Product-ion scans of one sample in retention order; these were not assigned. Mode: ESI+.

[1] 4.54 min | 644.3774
ProductMz	123.068	171.895	299.068	307.203	340.887	341.308	342.304	344.840	348.850	423.286	446.262	459.144	467.258	482.321	483.316	484.793	502.802	525.345	542.327	560.234	560.334	561.324	562.362	563.002	570.754	579.132	585.095	601.160	605.458	608.363	609.349	620.018	627.367	628.282	638.625	641.910
Intensity	10.5	8.4	8.7	14.6	9.3	100.0	26.9	10.8	6.8	8.4	8.7	6.8	10.2	9.9	11.1	7.4	7.4	6.5	6.5	7.1	24.8	7.7	11.5	8.7	7.1	8.7	6.5	9.0	11.5	17.3	9.0	6.8	11.1	6.2	8.4	14.9

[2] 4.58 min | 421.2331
ProductMz	80.947	153.055	157.085	219.079	221.059	245.165	256.193	318.014	319.892	321.153	322.000	332.895	339.114	341.134	341.265	341.943	360.804	365.208	370.276	379.333	384.259	395.949	419.186	419.333	421.237
Intensity	6.5	14.3	5.5	9.3	13.1	6.3	6.8	6.8	4.5	6.8	7.0	6.3	6.8	6.5	5.0	8.8	4.8	6.8	5.3	4.0	4.0	6.8	33.7	7.3	100.0

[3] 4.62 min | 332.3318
ProductMz	86.061	119.088	120.090	147.116	162.096	181.029	212.240	213.240	214.251	215.251	263.237	267.085	270.976	299.158	322.093	332.333
Intensity	2.9	55.4	4.0	5.0	2.9	4.9	6.1	8.8	4.7	5.4	4.3	4.3	6.5	4.5	6.1	100.0

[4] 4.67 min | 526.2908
ProductMz	104.109	184.074	185.074	408.053	465.229	466.239	507.377	524.373	526.288
Intensity	6.6	100.0	7.6	4.0	8.2	4.7	4.5	60.6	16.5

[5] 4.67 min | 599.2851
ProductMz	231.112	245.078	255.860	270.895	272.107	272.143	297.118	299.136	301.181	311.946	313.153	314.163	314.224	315.161	319.217	341.312	398.227	453.251	484.999	494.265	520.647	538.306	560.239	560.764	563.332	596.383
Intensity	5.2	10.3	7.0	4.8	10.5	8.1	8.5	9.2	4.1	4.8	100.0	18.6	4.4	4.4	19.2	14.0	4.8	4.4	7.4	5.2	4.4	5.5	5.9	6.1	6.1	5.9

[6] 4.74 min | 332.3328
ProductMz	120.088	189.159	201.164	226.264	239.843	240.267	241.250	257.225	264.921	290.894	309.904	332.333
Intensity	7.0	7.0	6.2	8.4	3.7	15.4	6.0	3.9	5.5	8.2	5.5	100.0

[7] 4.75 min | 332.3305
ProductMz	78.009	95.100	153.054	155.141	176.941	201.123	209.020	223.129	230.070	240.268	241.274	261.139	271.158	287.246	296.919	332.333
Intensity	3.6	7.0	5.0	5.2	4.1	3.8	4.2	6.2	5.5	13.6	3.9	5.2	3.4	5.3	4.7	100.0

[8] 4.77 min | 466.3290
ProductMz	75.045	115.962	117.071	121.104	132.987	148.119	155.008	184.857	185.031	196.974	200.954	243.191	292.245	294.315	295.324	304.235	311.034	312.324	313.207	315.202	367.874	377.269	392.294	406.423	427.314	429.299	431.274	446.322	447.363	448.257	448.322	449.337	451.323	463.304	464.312	466.333
Intensity	4.0	3.3	3.0	4.0	4.2	3.5	9.4	3.4	3.4	4.0	3.0	3.5	3.6	52.3	14.4	3.1	3.5	41.6	3.0	2.9	4.0	4.0	13.8	2.9	7.0	3.0	3.4	3.5	3.6	2.9	23.9	4.4	2.9	7.9	8.0	100.0

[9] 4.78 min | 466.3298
ProductMz	125.130	137.034	155.021	201.955	205.073	221.227	222.881	294.319	295.320	296.313	304.234	312.330	314.339	323.223	335.095	339.968	363.334	380.742	383.369	388.335	392.290	392.823	394.832	401.337	423.279	425.304	429.347	431.301	431.366	444.990	448.323	463.296	463.406	464.322	464.407	466.332
Intensity	6.7	7.3	6.9	5.3	6.7	4.3	6.0	56.9	33.9	7.6	4.4	13.8	5.5	4.3	4.6	5.1	5.3	6.7	5.3	4.3	6.0	5.0	6.4	9.4	6.4	6.0	8.3	5.1	4.4	4.6	14.5	6.0	8.7	6.4	5.3	100.0

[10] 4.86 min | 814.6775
ProductMz	104.110	125.001	175.032	184.073	185.077	245.083	347.013	405.886	458.179	477.113	507.114	572.823	577.099	581.688	601.636	622.755	625.225	644.021	678.839	690.305	708.086	714.131	748.188	764.977	767.049	771.408	773.003	775.472	782.200	794.387	811.665
Intensity	6.2	10.8	4.6	100.0	8.9	6.2	6.5	9.8	7.3	4.3	5.4	6.8	4.3	8.4	7.0	10.6	5.4	7.3	4.9	5.7	4.6	7.9	6.5	4.6	8.7	4.9	10.8	4.9	9.5	7.3	11.1

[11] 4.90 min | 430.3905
ProductMz	85.103	137.102	246.186	311.260	311.294	362.240	385.352	399.991	417.268	430.393
Intensity	5.2	4.9	4.1	7.2	100.0	5.5	5.6	4.1	4.6	80.2

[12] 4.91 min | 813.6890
ProductMz	123.118	140.069	180.091	184.073	429.289	464.442	469.322	511.343	689.361	765.965	774.599	795.666	811.266	813.688
Intensity	4.8	5.1	4.9	100.0	5.1	5.7	4.3	4.9	4.5	4.1	6.1	6.1	5.1	12.7

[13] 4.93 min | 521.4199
ProductMz	121.103	124.088	133.102	147.122	165.126	184.071	189.164	207.172	223.148	235.205	241.071	251.203	255.204	279.243	297.245	303.931	312.278	347.292	348.292	375.221	407.852	439.351	443.329	449.343	455.216	465.326	467.360	475.378	476.388	485.363	486.315	501.359	503.380	507.425	519.403	521.415
Intensity	8.5	8.0	9.7	8.7	10.4	16.1	8.5	11.3	12.1	8.0	8.0	9.2	9.2	13.0	10.4	11.8	9.9	21.8	10.4	10.9	9.5	18.0	8.5	9.9	10.6	9.2	9.0	42.3	10.9	15.8	8.7	9.9	10.6	10.6	11.3	100.0

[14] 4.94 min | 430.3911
ProductMz	82.084	139.017	172.997	175.035	201.108	230.003	231.173	252.175	258.194	279.878	293.315	311.230	311.295	312.300	313.295	361.271	425.003	428.329	430.389
Intensity	3.1	3.0	4.1	3.9	4.5	4.1	4.4	4.7	2.8	3.4	4.2	3.8	67.0	16.9	6.2	3.1	4.5	4.4	100.0

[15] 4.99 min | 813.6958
ProductMz	184.076	185.072	226.960	416.280	423.186	459.133	473.045	506.711	513.368	537.273	541.703	555.286	563.130	569.163	585.309	600.637	647.271	673.971	706.572	764.965	770.105	809.584	813.693
Intensity	100.0	14.8	7.8	6.3	5.2	4.2	4.5	6.6	5.0	4.0	4.0	4.2	5.9	4.3	5.7	5.2	5.9	7.0	4.7	4.0	5.9	5.7	33.7

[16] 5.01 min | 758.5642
ProductMz	128.105	148.990	184.075	193.121	209.137	211.106	234.849	299.138	309.125	317.194	377.789	405.229	411.163	437.282	441.930	488.422	493.309	524.330	524.677	534.323	537.170	561.745	592.700	611.242	635.203	636.768	645.379	681.171	691.784	696.920	710.170	715.762	721.188	751.457	756.253	756.587
Intensity	7.1	11.9	100.0	6.8	6.8	8.3	6.1	7.3	5.8	8.3	9.1	5.8	11.1	10.9	7.3	7.1	6.3	6.1	10.1	6.3	5.6	5.8	5.8	9.6	7.3	6.8	6.6	10.1	8.1	6.1	5.8	6.1	5.6	8.3	6.6	11.4

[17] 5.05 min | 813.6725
ProductMz	125.005	184.073	269.950	287.137	326.273	351.181	466.184	473.318	477.298	531.349	538.816	550.479	551.021	551.434	610.577	651.260	675.003	756.837	777.351	811.584	813.684
Intensity	4.7	100.0	5.6	6.3	5.7	5.9	6.3	4.5	5.0	10.4	6.3	4.5	4.3	5.2	4.0	6.1	5.2	6.6	6.3	4.5	26.1

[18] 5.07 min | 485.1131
ProductMz	82.948	167.146	168.147	169.131	171.138	199.167	205.083	207.179	216.061	223.062	227.170	233.084	280.173	281.146	281.240	293.245	310.310	341.308	345.234	349.270	355.272	358.237	379.312	387.257	389.158	419.320	426.423	431.339	433.334	434.366	444.480	452.011	453.340	482.354	483.339	485.115
Intensity	9.6	11.2	10.4	12.8	12.8	7.6	8.2	6.8	11.7	10.9	12.3	6.6	8.7	10.1	6.8	9.3	8.7	6.0	10.4	7.9	8.7	11.7	7.1	6.6	11.2	9.6	6.0	9.3	8.2	6.8	7.6	7.1	11.7	7.9	7.4	100.0

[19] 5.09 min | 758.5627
ProductMz	184.073	204.083	254.009	307.179	311.182	333.277	414.222	438.791	459.189	490.110	508.802	520.514	533.377	535.323	574.029	579.371	581.167	584.698	589.718	591.294	604.372	611.323	630.153	681.213	683.220	690.138	695.813	697.318	700.757	721.123	741.037	744.443
Intensity	100.0	11.3	4.6	5.2	5.4	6.7	7.5	5.4	5.0	4.4	4.2	5.2	6.3	5.4	5.8	4.2	6.5	7.3	7.1	4.4	4.6	5.4	5.8	6.7	7.1	6.3	4.6	5.8	4.2	4.8	5.2	9.0

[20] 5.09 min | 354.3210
ProductMz	89.046	95.017	99.063	101.040	102.045	113.076	113.134	115.054	117.074	121.069	131.089	132.087	135.117	142.068	147.078	147.110	190.205	207.173	245.231	251.261	295.279	308.149	313.299	331.300	332.189	332.306	333.315	335.293	336.286	337.319	349.301	352.311
Intensity	10.8	14.2	11.4	5.4	9.8	10.8	13.0	10.4	10.1	7.6	38.9	9.8	6.6	7.9	10.4	10.4	10.8	13.6	8.9	7.9	15.8	7.6	42.1	100.0	9.5	26.9	7.0	10.8	7.9	6.6	9.2	10.4

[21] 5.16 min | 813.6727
ProductMz	184.073	459.315	653.151	661.195	809.654
Intensity	100.0	4.1	4.2	4.3	6.9

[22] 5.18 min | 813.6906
ProductMz	184.074	353.268
Intensity	100.0	4.4

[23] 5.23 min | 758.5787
ProductMz	142.096	173.076	184.075	185.076	291.187	306.247	333.257	389.221	407.314	479.318	483.276	495.345	497.380	569.708	587.536	597.336	611.225	641.245	673.231	731.029	756.315	756.740
Intensity	4.5	4.2	100.0	8.4	5.8	5.2	4.5	4.4	5.3	4.4	5.2	4.8	4.0	6.1	6.1	4.2	4.5	5.3	4.7	5.2	4.0	5.2

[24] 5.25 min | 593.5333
ProductMz	93.074	123.119	136.117	144.080	175.148	182.094	191.107	193.127	245.224	251.089	261.266	264.248	266.133	279.232	282.280	319.202	323.243	403.359	440.325	455.154	477.439	495.314	541.425	552.320	559.327	569.322	575.522	576.477	576.529	584.982	590.389	590.451	590.968	591.258	591.388	593.535
Intensity	6.0	7.9	7.2	7.4	6.4	5.5	5.5	5.7	10.4	7.0	8.3	5.9	6.0	5.7	7.0	5.7	10.9	7.6	6.0	5.7	9.4	7.2	6.8	7.9	6.2	6.2	31.5	6.4	26.6	5.9	14.0	6.0	6.2	6.4	7.9	100.0

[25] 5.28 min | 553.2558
ProductMz	93.072	129.056	171.102	182.866	210.030	220.862	221.153	242.849	251.094	255.215	263.231	274.197	283.112	303.157	311.293	320.159	341.271	348.262	360.323	381.166	393.780	411.341	414.319	460.357	471.359	473.350	492.310	504.459	517.245	518.422	532.439	550.629	551.320	551.419	551.636	553.261
Intensity	11.0	16.3	13.0	9.3	9.7	11.0	10.3	12.0	9.0	11.0	10.7	12.3	9.3	10.0	10.7	9.3	10.3	13.7	16.7	10.7	9.7	9.3	9.3	11.0	16.3	14.3	10.7	10.3	14.0	12.7	10.7	43.3	20.7	18.3	49.0	100.0

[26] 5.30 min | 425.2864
ProductMz	109.100	131.973	135.113	174.991	183.137	186.941	211.171	218.164	228.048	250.942	303.111	319.279	357.232	363.296	363.366	366.262	387.251	387.305	387.333	387.799	389.337	405.197	405.337	408.342	425.285
Intensity	8.7	6.5	5.9	4.7	7.7	4.7	7.5	5.9	7.1	4.2	4.9	4.2	3.8	3.8	5.7	3.6	3.8	4.9	10.7	4.2	4.9	5.7	9.3	4.2	100.0

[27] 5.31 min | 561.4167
ProductMz	82.074	137.093	177.165	189.156	197.191	204.152	219.175	221.156	241.241	248.250	251.205	281.176	281.224	282.184	282.277	299.305	300.257	304.259	309.122	319.197	337.204	337.236	339.248	340.250	396.272	428.371	447.041	489.378	507.378	525.212	529.285	543.401	545.385	559.337	559.401	561.409
Intensity	10.5	4.3	5.0	13.5	5.3	6.2	6.2	4.5	4.1	7.7	5.7	18.4	4.1	4.3	18.4	8.2	6.5	4.3	5.3	7.9	4.5	16.5	15.1	10.1	5.7	5.0	5.5	5.5	6.2	5.3	5.7	7.9	5.7	10.5	51.6	100.0

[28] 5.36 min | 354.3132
ProductMz	77.008	81.002	85.101	89.044	97.103	100.060	113.076	117.075	121.069	128.101	129.074	131.088	137.097	143.075	145.111	147.084	167.089	197.009	199.172	215.177	219.907	233.193	240.216	244.213	283.238	285.270	287.133	295.278	309.126	311.276	313.293	314.299	331.306	332.306	351.184	354.318
Intensity	24.8	7.3	9.9	8.2	6.5	7.6	9.0	5.4	8.7	8.5	9.3	13.0	7.6	10.1	11.3	22.5	8.2	8.2	6.2	7.3	10.1	9.0	5.6	5.9	5.9	16.3	11.0	12.4	8.5	5.6	24.2	42.3	100.0	33.2	9.3	47.3

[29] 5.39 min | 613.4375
ProductMz	81.071	140.069	169.121	181.097	193.157	235.242	263.236	272.983	276.200	279.232	295.224	297.247	299.242	300.273	332.195	353.158	373.347	390.345	398.212	419.217	438.366	442.315	444.928	446.147	472.312	511.351	546.143	562.438	568.321	569.315	570.327	574.494	594.495	610.999	611.425	613.436
Intensity	17.7	15.7	27.9	16.7	16.2	16.2	39.2	14.2	15.7	61.3	15.2	18.6	13.2	14.2	16.2	15.7	14.7	16.7	15.2	15.7	14.2	16.2	18.6	13.2	13.2	19.6	15.7	16.7	14.7	15.7	15.7	15.2	16.2	16.7	77.0	100.0

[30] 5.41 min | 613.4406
ProductMz	170.998	183.138	190.116	203.910	248.095	277.253	280.233	281.244	283.125	291.241	299.263	300.267	301.252	333.192	337.239	338.321	351.178	363.179	373.349	408.378	455.216	471.345	478.914	482.250	498.270	516.312	544.500	568.482	575.325	579.367	593.188	593.482	598.446	599.236	611.431	613.443
Intensity	6.2	6.0	4.9	5.1	5.9	8.3	11.9	14.7	4.7	4.9	5.2	7.2	4.9	8.2	8.6	5.1	8.5	8.3	4.9	6.4	6.5	5.9	5.1	4.9	4.9	5.4	5.9	6.2	8.5	5.1	5.9	6.9	7.7	5.2	41.1	100.0

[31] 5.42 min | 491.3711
ProductMz	86.062	139.079	167.105	187.034	195.981	208.013	211.130	212.113	229.008	245.165	268.140	270.156	282.954	300.132	301.214	307.162	314.088	321.244	349.229	351.669	369.063	403.241	411.084	411.324	413.087	428.101	429.446	443.141	447.155	448.084	473.359	488.341	488.378	489.353	489.418	491.370
Intensity	1.3	1.3	0.9	0.8	0.8	0.7	1.3	0.8	0.9	1.2	1.0	0.8	0.8	0.8	1.2	0.7	0.7	0.8	0.8	1.3	1.0	1.1	0.8	0.9	0.7	0.9	1.0	0.8	1.0	0.9	1.8	0.8	0.8	10.7	1.5	100.0

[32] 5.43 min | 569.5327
ProductMz	98.108	125.101	139.149	140.067	166.090	194.088	203.142	249.188	255.207	281.294	282.294	283.275	288.171	309.169	316.201	317.180	317.246	337.159	434.277	496.333	513.443	532.440	535.343	547.339	548.435	549.443	551.405	551.527	552.527	553.528	566.377	566.462	566.574	567.254	567.387	569.530
Intensity	2.3	1.9	1.9	1.7	2.7	1.7	1.9	2.1	2.3	1.7	1.7	3.0	2.5	2.0	1.9	2.0	4.3	2.4	2.1	1.8	1.9	1.7	2.7	2.1	1.7	2.3	2.8	2.5	2.3	2.0	4.1	1.7	2.2	1.9	4.8	100.0

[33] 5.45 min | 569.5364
ProductMz	83.089	97.067	108.056	117.041	135.118	141.087	157.085	166.128	201.124	201.170	239.237	265.176	269.200	282.287	299.310	311.312	312.300	313.126	316.210	317.244	321.277	323.179	388.133	391.125	438.343	462.699	534.348	538.459	548.438	549.466	550.407	551.478	551.536	566.232	567.408	569.532
Intensity	6.8	6.8	6.6	9.4	19.1	13.0	13.8	6.8	6.6	9.2	11.2	7.5	10.1	7.7	11.2	11.2	8.3	7.5	8.8	6.8	7.0	7.3	8.1	6.8	7.0	7.0	7.5	9.2	9.7	10.8	8.3	12.1	7.9	7.5	26.1	100.0

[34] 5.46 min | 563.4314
ProductMz	101.061	141.092	157.084	195.174	247.168	248.168	251.210	281.176	281.242	281.301	282.280	284.190	295.226	299.302	300.289	304.222	309.325	310.312	327.338	339.249	340.253	341.257	389.280	391.353	404.368	431.388	469.402	531.433	548.434	560.120	560.520	561.137	561.244	561.341	561.413	563.430
Intensity	2.9	2.8	3.0	2.5	4.9	4.0	2.6	4.4	2.5	3.4	8.1	3.7	2.5	3.4	2.3	2.3	7.9	7.9	9.1	46.6	8.9	2.9	2.3	2.5	2.9	2.8	2.4	4.7	3.1	2.8	4.1	4.4	3.0	3.2	29.0	100.0

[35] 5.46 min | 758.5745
ProductMz	95.084	184.074	185.077	222.134	399.258	402.296	591.459	637.433	639.446	758.572
Intensity	4.0	100.0	5.1	6.1	6.6	4.4	5.2	5.4	5.7	31.9

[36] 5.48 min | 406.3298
ProductMz	151.110	151.149	178.120	190.899	262.254	318.395	319.229	345.328	349.350	357.233	360.247	360.321	361.330	363.246	379.159	387.274	388.273	389.348	404.363	406.329
Intensity	3.1	2.5	2.7	3.0	4.5	2.6	3.0	2.8	2.1	1.9	2.0	25.9	5.7	1.9	2.3	2.0	2.7	2.8	3.5	100.0

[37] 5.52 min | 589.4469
ProductMz	99.081	113.097	155.110	183.145	187.144	209.155	231.085	239.127	273.183	279.226	300.133	305.126	305.249	323.240	337.238	339.248	348.176	362.226	390.352	413.346	449.088	515.448	532.335	535.428	555.440	573.448	574.454	575.464	586.406	587.424	587.549	589.445
Intensity	4.5	4.8	4.8	4.7	6.0	6.3	4.3	4.2	6.1	9.9	4.3	4.8	4.4	4.1	6.2	17.9	4.7	7.8	4.7	4.5	4.1	4.2	4.2	6.1	11.2	9.0	5.6	12.2	6.8	21.3	100.0	64.1

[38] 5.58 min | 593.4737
ProductMz	121.106	123.119	149.131	155.111	189.113	263.237	277.214	279.230	293.249	299.253	390.347	391.360	401.345	403.361	404.357	405.373	419.350	427.325	435.326	435.361	436.350	473.361	539.446	541.475	557.456	558.454	559.495	560.476	573.454	575.471	576.471	577.488	578.477	590.454	591.457	593.474
Intensity	15.7	12.1	13.3	17.1	13.8	16.6	19.5	47.6	23.2	12.1	9.7	27.3	13.1	30.0	11.6	15.9	9.9	10.1	11.3	11.6	16.0	11.6	14.3	9.9	77.5	13.6	24.9	9.7	12.3	100.0	32.8	52.1	11.1	18.1	22.9	11.6

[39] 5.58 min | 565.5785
ProductMz	133.100	140.066	141.091	143.070	151.149	167.107	179.149	183.141	187.006	227.087	247.167	279.228	281.294	282.279	283.186	283.282	299.306	309.323	310.309	311.303	327.337	329.257	339.252	340.254	344.342	372.288	382.289	405.375	443.335	531.435	547.426	549.445	551.489	562.424	563.349	563.432
Intensity	4.3	5.5	4.3	6.3	5.8	5.6	4.3	5.8	4.2	4.8	16.9	7.6	5.3	20.3	20.7	7.2	12.3	8.6	34.6	6.6	19.5	6.3	50.0	30.5	4.8	4.8	4.3	12.2	4.3	4.6	6.2	6.3	6.1	9.0	8.6	100.0

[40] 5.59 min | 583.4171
ProductMz	109.103	119.084	123.082	125.097	126.105	159.080	173.094	179.179	184.082	187.149	204.156	217.171	219.174	220.137	222.113	235.181	241.194	264.182	299.142	332.248	353.254	361.232	381.266	382.302	407.304	490.341	500.464	531.176	531.424	541.196	565.534	565.778	566.419	581.293	581.373	583.409
Intensity	76.5	42.8	42.8	100.0	36.7	32.7	35.7	34.7	42.8	37.7	35.7	34.7	32.7	32.7	32.7	39.8	47.9	34.7	53.0	33.7	38.8	47.9	69.4	63.3	37.7	33.7	40.8	37.7	59.2	33.7	53.0	39.8	57.2	34.7	44.9	72.4

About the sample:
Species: Homo sapiens
Instrument: maXis
Preparation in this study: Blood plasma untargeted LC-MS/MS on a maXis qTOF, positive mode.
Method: LC-MS/MS positive mode maXis
Clinical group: after antibiotics
Material: blood plasma
Treatment: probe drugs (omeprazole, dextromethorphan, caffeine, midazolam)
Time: 360 min after dosing
Data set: INN - Drug Metabolism Blood
Keywords: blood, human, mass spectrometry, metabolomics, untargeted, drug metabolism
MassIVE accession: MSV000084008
